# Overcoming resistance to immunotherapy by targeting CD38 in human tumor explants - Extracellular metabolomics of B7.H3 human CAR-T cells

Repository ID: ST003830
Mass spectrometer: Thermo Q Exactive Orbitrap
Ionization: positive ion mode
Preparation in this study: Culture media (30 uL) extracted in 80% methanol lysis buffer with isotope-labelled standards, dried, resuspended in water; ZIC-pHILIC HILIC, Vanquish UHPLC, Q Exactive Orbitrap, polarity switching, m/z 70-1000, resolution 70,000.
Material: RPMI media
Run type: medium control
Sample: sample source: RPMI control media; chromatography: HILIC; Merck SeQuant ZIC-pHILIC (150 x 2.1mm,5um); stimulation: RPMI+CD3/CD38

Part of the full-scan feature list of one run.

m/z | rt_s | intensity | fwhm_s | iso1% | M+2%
358.154 | 271 | 4.2e6 | 20 | 16 | -
198.088 | 272 | 1.4e8 | 42 | 9 | -
180.077 | 272 | 5.1e6 | 45 | - | -
120.081 | 275 | 6.8e6 | 5 | - | -
114.070 | 276 | 7.6e6 | 13 | - | -
114.066 | 278 | 1.1e9 | 16 | 4 | -
227.125 | 278 | 8.3e7 | 13 | 8 | -
115.063 | 278 | 1.2e7 | 16 | 5 | -
230.144 | 278 | 3.8e6 | 13 | 17 | -
117.085 | 279 | 3.4e7 | 15 | 4 | -
136.048 | 279 | 5.2e6 | 15 | - | -
311.146 | 279 | 4.2e6 | 15 | 18 | -
289.055 | 281 | 1.6e7 | 24 | 15 | 3
129.105 | 281 | 5.0e6 | 5 | - | -
103.054 | 281 | 3.9e6 | 5 | - | -
138.066 | 283 | 5.5e6 | 45 | 9 | -
166.086 | 286 | 5.1e8 | 6 | - | -
121.084 | 286 | 2.7e7 | 7 | - | -
103.054 | 286 | 1.7e7 | 5 | - | -
83.060 | 286 | 4.4e6 | 24 | - | -
245.095 | 289 | 1.5e7 | 20 | 14 | -
227.085 | 289 | 3.7e6 | 21 | - | -
131.049 | 292 | 6.4e6 | 15 | 13 | -
229.155 | 292 | 5.6e6 | 22 | - | -
410.175 | 292 | 4.8e6 | 16 | 24 | -
166.086 | 293 | 9.9e8 | 14 | 10 | -
353.117 | 293 | 3.8e8 | 49 | 17 | 5
309.127 | 293 | 4.4e7 | 55 | - | -
103.054 | 293 | 3.2e7 | 14 | 10 | -
118.065 | 293 | 2.0e7 | 16 | 8 | 6
160.043 | 293 | 1.2e7 | 30 | 7 | -
149.060 | 293 | 1.0e7 | 14 | 10 | -
454.135 | 293 | 5.6e6 | 15 | - | -
190.086 | 293 | 4.6e6 | 16 | 16 | -
376.102 | 293 | 3.9e6 | 53 | - | -
120.081 | 294 | 6.9e8 | 16 | 9 | -
129.105 | 294 | 5.0e7 | 11 | - | -
107.049 | 294 | 5.5e6 | 14 | - | -
176.114 | 295 | 9.4e7 | 16 | - | -
144.081 | 295 | 8.9e6 | 16 | 11 | -
175.110 | 296 | 7.4e6 | 16 | - | -
166.094 | 296 | 5.8e6 | 17 | - | -
120.085 | 296 | 4.7e6 | 16 | - | -
167.084 | 296 | 4.3e6 | 15 | - | -
86.060 | 301 | 5.1e6 | 20 | - | -
276.144 | 306 | 4.6e7 | 31 | 13 | -
295.158 | 306 | 1.4e7 | 33 | - | -
231.098 | 307 | 1.6e7 | 18 | - | -
187.108 | 307 | 1.3e7 | 14 | 10 | -
138.049 | 309 | 1.1e7 | 6 | - | -
124.087 | 310 | 8.4e6 | 5 | 7 | -
302.125 | 310 | 7.2e6 | 12 | 14 | -
171.077 | 310 | 6.6e6 | 29 | - | -
83.060 | 310 | 4.6e6 | 14 | - | -
158.118 | 312 | 5.0e7 | 14 | 9 | -
140.107 | 312 | 8.1e6 | 12 | - | -
111.081 | 312 | 5.6e6 | 15 | 8 | -
255.098 | 312 | 4.1e6 | 39 | 12 | -
294.155 | 314 | 1.1e8 | 33 | - | -
185.092 | 314 | 1.4e7 | 15 | 10 | -
291.119 | 314 | 4.1e6 | 16 | 14 | -
137.046 | 316 | 3.5e8 | 15 | 6 | -
148.061 | 316 | 2.4e7 | 25 | 6 | -
112.051 | 316 | 2.3e7 | 13 | 4 | -
159.028 | 316 | 1.3e7 | 13 | 6 | -
86.060 | 316 | 1.2e7 | 17 | - | -
141.066 | 316 | 1.1e7 | 20 | - | -
146.081 | 316 | 1.0e7 | 26 | - | -
120.066 | 316 | 5.5e6 | 23 | - | -
138.043 | 316 | 5.4e6 | 13 | - | -
104.071 | 316 | 5.4e6 | 21 | - | -
130.159 | 316 | 4.6e6 | 20 | 10 | -
86.097 | 317 | 3.7e7 | 5 | - | -
202.071 | 317 | 1.4e7 | 14 | 8 | -
114.066 | 317 | 7.1e6 | 16 | - | -
155.082 | 317 | 5.3e6 | 16 | - | -
173.092 | 318 | 9.1e7 | 18 | 8 | 1
268.141 | 321 | 1.5e7 | 15 | 13 | -
86.097 | 323 | 1.5e8 | 6 | - | -
132.096 | 323 | 5.0e6 | 8 | - | -
148.061 | 325 | 9.6e6 | 6 | - | -
132.096 | 326 | 8.9e6 | 5 | - | -
132.102 | 330 | 1.2e9 | 21 | 7 | -
86.097 | 330 | 2.7e8 | 15 | 6 | -
139.119 | 330 | 3.7e7 | 18 | - | -
209.092 | 330 | 8.2e6 | 17 | - | -
144.102 | 330 | 4.6e6 | 15 | - | -
133.099 | 331 | 4.3e6 | 21 | - | -
132.097 | 332 | 1.0e7 | 16 | - | -
173.129 | 332 | 4.9e6 | 25 | - | -
148.061 | 342 | 1.3e7 | 22 | - | -
166.086 | 342 | 7.2e6 | 11 | - | -
200.165 | 342 | 3.7e6 | 52 | 16 | -
76.076 | 343 | 4.0e6 | 14 | - | -
204.123 | 346 | 7.2e7 | 15 | 10 | 1
335.106 | 346 | 4.9e6 | 17 | 19 | -
83.060 | 348 | 3.9e6 | 30 | - | -
130.087 | 349 | 6.4e6 | 14 | 7 | -
139.119 | 350 | 2.0e7 | 10 | - | -
86.097 | 353 | 3.0e8 | 16 | 0 | -
132.106 | 353 | 6.5e6 | 17 | - | -
119.090 | 356 | 2.9e7 | 6 | - | -
132.097 | 356 | 9.4e6 | 16 | - | -
134.106 | 356 | 4.7e6 | 18 | 8 | -
118.082 | 357 | 4.9e6 | 7 | - | -
139.119 | 358 | 3.0e7 | 13 | - | -
87.100 | 358 | 1.7e7 | 21 | 3 | -
235.165 | 360 | 3.1e7 | 14 | 11 | -
132.097 | 360 | 7.2e6 | 17 | - | -
92.110 | 360 | 6.9e6 | 15 | - | -
118.090 | 360 | 4.5e6 | 20 | - | -
118.091 | 361 | 5.5e6 | 18 | 7 | 61
118.086 | 363 | 7.6e8 | 17 | 6 | -
86.097 | 363 | 3.1e8 | 17 | 0 | -
155.054 | 370 | 8.3e6 | 14 | 4 | -
133.072 | 370 | 5.7e6 | 13 | - | -
174.124 | 372 | 1.3e7 | 14 | 8 | -
83.060 | 374 | 4.0e6 | 9 | 6 | -
188.071 | 376 | 1.8e8 | 20 | 12 | 1
159.092 | 376 | 5.9e6 | 18 | 8 | -
144.081 | 376 | 5.3e6 | 18 | 13 | -
146.060 | 377 | 9.3e6 | 18 | - | -
118.065 | 377 | 5.2e6 | 18 | 10 | -
205.097 | 379 | 1.5e8 | 20 | 12 | -
309.127 | 379 | 3.8e6 | 5 | - | -
150.059 | 380 | 4.4e8 | 22 | 0 | -
104.053 | 380 | 2.9e7 | 13 | 5 | 5
203.103 | 380 | 1.7e7 | 17 | 10 | 7
102.055 | 380 | 8.0e6 | 10 | - | -
133.032 | 381 | 1.1e8 | 22 | 0 | 5
138.049 | 381 | 1.4e7 | 21 | - | -
134.035 | 381 | 6.2e6 | 22 | 9 | 8
231.098 | 381 | 4.4e6 | 52 | - | -
151.062 | 384 | 2.5e7 | 22 | 7 | 5
156.072 | 385 | 4.5e7 | 22 | - | -
152.054 | 385 | 2.1e7 | 23 | - | -
102.055 | 385 | 8.6e6 | 24 | - | -
83.060 | 385 | 3.9e6 | 42 | - | -
112.051 | 395 | 2.7e7 | 15 | 5 | -
244.093 | 395 | 1.5e7 | 16 | 9 | 1
170.118 | 395 | 5.7e6 | 15 | 11 | -
204.135 | 400 | 3.4e7 | 16 | 9 | 1
212.095 | 406 | 2.0e7 | 61 | - | -
312.111 | 406 | 1.1e7 | 26 | 12 | -
227.087 | 407 | 4.8e6 | 13 | 5 | -
104.071 | 409 | 2.2e7 | 6 | - | -
203.103 | 409 | 1.8e7 | 15 | 8 | 3
194.103 | 413 | 1.5e7 | 17 | 8 | -
176.092 | 413 | 5.9e6 | 19 | 8 | -
104.071 | 415 | 3.7e7 | 7 | 5 | -
148.097 | 415 | 1.9e7 | 15 | 6 | -
130.086 | 417 | 1.3e7 | 14 | 6 | -
335.106 | 420 | 7.3e6 | 15 | 16 | 4
72.081 | 421 | 7.1e6 | 5 | - | -
120.066 | 422 | 8.0e6 | 6 | - | -
72.081 | 423 | 2.4e7 | 3 | - | -
165.051 | 424 | 4.0e6 | 36 | 10 | -
88.076 | 425 | 5.8e6 | 10 | 5 | -
280.139 | 427 | 3.4e7 | 10 | 13 | 2
262.129 | 428 | 1.7e7 | 10 | 12 | 2
86.097 | 428 | 7.5e6 | 5 | - | -
114.066 | 428 | 3.7e6 | 5 | - | -
130.050 | 430 | 2.1e7 | 8 | 5 | -
170.093 | 431 | 2.8e8 | 9 | 8 | -
124.087 | 431 | 3.7e7 | 10 | 6 | -
139.050 | 431 | 9.9e6 | 7 | 6 | -
228.098 | 431 | 9.2e6 | 7 | 10 | -
229.118 | 431 | 5.6e6 | 7 | 13 | -
117.074 | 431 | 5.4e6 | 3 | - | -
261.145 | 431 | 4.9e6 | 7 | 12 | -
256.093 | 432 | 6.0e6 | 8 | 10 | 3
118.086 | 433 | 5.0e8 | 11 | 0 | -
119.090 | 433 | 2.9e7 | 13 | 2 | -
124.100 | 433 | 2.3e7 | 13 | - | -
122.085 | 433 | 1.9e7 | 5 | - | -
70.065 | 433 | 5.3e6 | 5 | - | -
157.061 | 433 | 5.2e6 | 8 | - | -
77.091 | 433 | 4.6e6 | 13 | - | -
182.048 | 433 | 3.9e6 | 8 | - | -
72.081 | 435 | 8.1e7 | 7 | 5 | -
132.102 | 436 | 2.1e7 | 10 | - | -
146.081 | 436 | 8.5e6 | 11 | 6 | -
112.087 | 436 | 6.9e6 | 5 | - | -
114.066 | 436 | 5.8e6 | 5 | - | -
73.076 | 436 | 4.6e6 | 7 | - | -
278.123 | 437 | 8.9e7 | 11 | 12 | 2
260.113 | 437 | 2.7e7 | 11 | 12 | 2
120.066 | 438 | 9.2e7 | 10 | 5 | -
102.055 | 438 | 7.7e6 | 10 | - | -
116.071 | 439 | 1.4e9 | 6 | 6 | -
158.093 | 439 | 1.0e7 | 6 | 10 | -
70.065 | 441 | 3.6e7 | 17 | - | -
116.066 | 441 | 9.2e6 | 8 | - | -
203.139 | 441 | 7.3e6 | 14 | 11 | -
117.068 | 441 | 6.1e6 | 8 | - | -
116.064 | 441 | 4.2e6 | 5 | - | -
122.085 | 443 | 8.6e7 | 17 | - | -
116.067 | 443 | 1.2e7 | 14 | - | -
116.037 | 443 | 4.0e6 | 15 | - | -
112.087 | 445 | 6.0e6 | 5 | - | -
